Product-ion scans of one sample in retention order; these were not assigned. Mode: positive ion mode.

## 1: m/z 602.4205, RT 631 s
strong (>30%): 117.0910 175.1347 313.1982 351.2248 380.2455 389.2498 409.2676 438.2888 447.2935 467.3082 496.3278 505.3344 563.3763
medium (5-30%): 99.0814 108.0872 115.0751 157.1047 174.0728 186.1235 203.0936 232.1137 233.1737 255.1586 331.2083 365.1393 371.2384 380.7465 409.7688 438.7866 445.2777 448.2976 467.8080 487.3261 503.3188 506.3390 525.3571

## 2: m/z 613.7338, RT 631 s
strong (>30%): 610.0854 610.4167 610.7510
medium (5-30%): 155.0806 174.0727 175.0702 203.0917 204.0913 209.0312 211.0294 232.1149 233.1115 247.0484 249.0628 251.0595 261.1371 290.1549 305.0870 307.1063 309.0994 331.2103 347.1372 365.1471 367.1450 389.2506 405.1753 423.1896 447.2916 481.2317 483.2227 505.3360 539.2704 563.3761 597.3154 609.7474 611.0824

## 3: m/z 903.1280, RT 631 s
strong (>30%): 903.1279
medium (5-30%): 117.0919 175.1333 186.1245 447.2935 505.3344 563.3807 621.4199 679.4607 737.5004 795.5436
weak (<5%): 99.0803 115.0760 157.1050 157.1216 215.1439 233.1741 244.1660 273.1868 313.2017 331.2085 371.2422 389.2522 390.2588 448.2966 506.3344 564.3802 622.4242 680.4659 738.5098 796.5395 853.5814 854.5793 900.1436 900.6436 901.6189

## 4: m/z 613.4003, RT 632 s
strong (>30%): 609.7483 610.0845 610.4184
medium (5-30%): 155.0785 174.0723 203.0932 204.0915 209.0317 232.1147 247.0484 249.0633 307.1024 365.1475 423.1882 447.2960 481.2292 505.3380 563.3735 610.7535 611.0865
weak (<5%): 175.0713 183.0765 207.0156 211.0287 251.0608 289.0965 305.0868 309.0996 347.1368 367.1483 389.2491 539.2707 564.3788 597.3113 609.4119 610.3631

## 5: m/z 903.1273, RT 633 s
strong (>30%): 903.1288
medium (5-30%): 117.0914 157.1040 175.1336 186.1255 389.2510 447.2939 505.3339 563.3765 621.4185 679.4620 737.5048
weak (<5%): 99.0807 115.0752 157.1230 206.1403 215.1460 233.1746 244.1665 273.1860 331.2084 371.2380 390.2602 448.2948 506.3419 561.3629 564.3770 622.4247 680.4673 738.5037 795.5417 796.5464 853.5872 854.5909 900.6491 901.6196

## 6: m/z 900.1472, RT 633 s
strong (>30%): 99.0806 115.0749 117.0909 157.1033 157.1227 175.1326 186.1238 215.1468 233.1761 273.1868 389.2502 447.2918 505.3357 563.3774 621.4230 622.4263 679.4617 737.5029 795.5410 796.5479 853.5839
medium (5-30%): 87.0454 176.1364 206.1400 244.1678 291.2161 302.2084 313.2007 331.2143 448.2953 506.3362 564.3826 680.4642 738.5045 854.5893 900.1484

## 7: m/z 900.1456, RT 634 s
strong (>30%): 117.0910 157.1055 157.1216 175.1332 186.1241 215.1470 233.1755 389.2508 447.2940 505.3352 563.3777 621.4171 679.4610 737.5045 795.5445 853.5878
medium (5-30%): 99.0809 115.0753 244.1661 273.1902 291.2167 302.2102 313.1974 331.2092 371.2429 448.2949 503.3140 506.3369 564.3745 622.4263 680.4650 681.4659 738.5058 796.5464 854.5914 900.1543

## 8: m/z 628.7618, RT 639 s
strong (>30%): 628.7603
medium (5-30%): 117.0897 380.2466 389.2504 409.2637 438.2883 447.2937 505.3326 563.3743 621.4184
weak (<5%): 115.0758 155.0779 157.1225 174.0725 175.1308 186.1269 203.0944 232.1116 249.0644 313.1996 371.2358 387.2365 409.7683 438.7904 467.3103 467.8115 487.3292 496.3296 496.8323 561.3674 583.3923 597.3099 619.4038 622.4207

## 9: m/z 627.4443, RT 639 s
strong (>30%): 115.0756 117.0905 157.1038 174.0728 175.1303 203.0919 232.1147 249.0633 261.1360 351.2293 380.2431 387.2354 389.2529 390.2532 409.2660 438.2899 438.7855 445.2771 447.2925 467.3084 503.3207 505.3359 506.3416 563.3765 621.4139 624.0312
medium (5-30%): 233.1771 313.1960 331.2076 429.2809 496.3277 496.8266 561.3619 619.3976 622.4224

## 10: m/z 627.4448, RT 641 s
strong (>30%): 99.0809 115.0757 117.0907 174.0738 175.1301 186.1222 203.0932 232.1136 233.1754 313.1979 331.2116 351.2255 380.2455 389.2520 409.2636 409.7723 438.2908 447.2929 467.3110 503.3145 505.3342 525.3496 563.3747 621.4172 624.0343
medium (5-30%): 157.1048 261.1353 342.2208 371.2400 438.7929 448.2989 496.3321 506.3396 554.3734 561.3610 622.4203

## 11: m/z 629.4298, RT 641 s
strong (>30%): 629.4297
medium (5-30%): 117.0917 174.0724 175.1328 232.1157 249.0639 331.2104 380.2452 389.2503 409.2653 438.2835 447.2916 448.2972 467.3062 505.3348 563.3811 621.4191
weak (<5%): 115.0759 157.1224 186.1257 203.0928 209.0322 233.1746 261.1359 307.1034 313.1983 351.2241 365.1458 371.2403 445.2820 467.8142 496.3270 503.3189 525.3491 564.3804 622.4263

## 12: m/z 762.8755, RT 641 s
strong (>30%): 117.0913 157.1049 157.1236 175.1343 186.1239 233.1745 380.2473 389.2539 409.2679 409.7708 438.2846 438.7909 447.2955 467.3071 467.8151 496.3314 496.8312 505.3344 525.3510 525.8538 554.3744 563.3771 583.3933 621.4180 679.4586 737.4977
medium (5-30%): 87.0450 99.0808 115.0753 174.0719 313.2007 561.3649 564.3824 612.4036 680.4631 738.5031

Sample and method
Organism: Homo sapiens
Instrument: maXis
Preparation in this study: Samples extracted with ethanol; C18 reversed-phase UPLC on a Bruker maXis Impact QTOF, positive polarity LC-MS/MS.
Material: oral cavity swab
Clinical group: healthy late preterm infant
Method: C18 RP-UPLC maXis Impact positive mode
MassIVE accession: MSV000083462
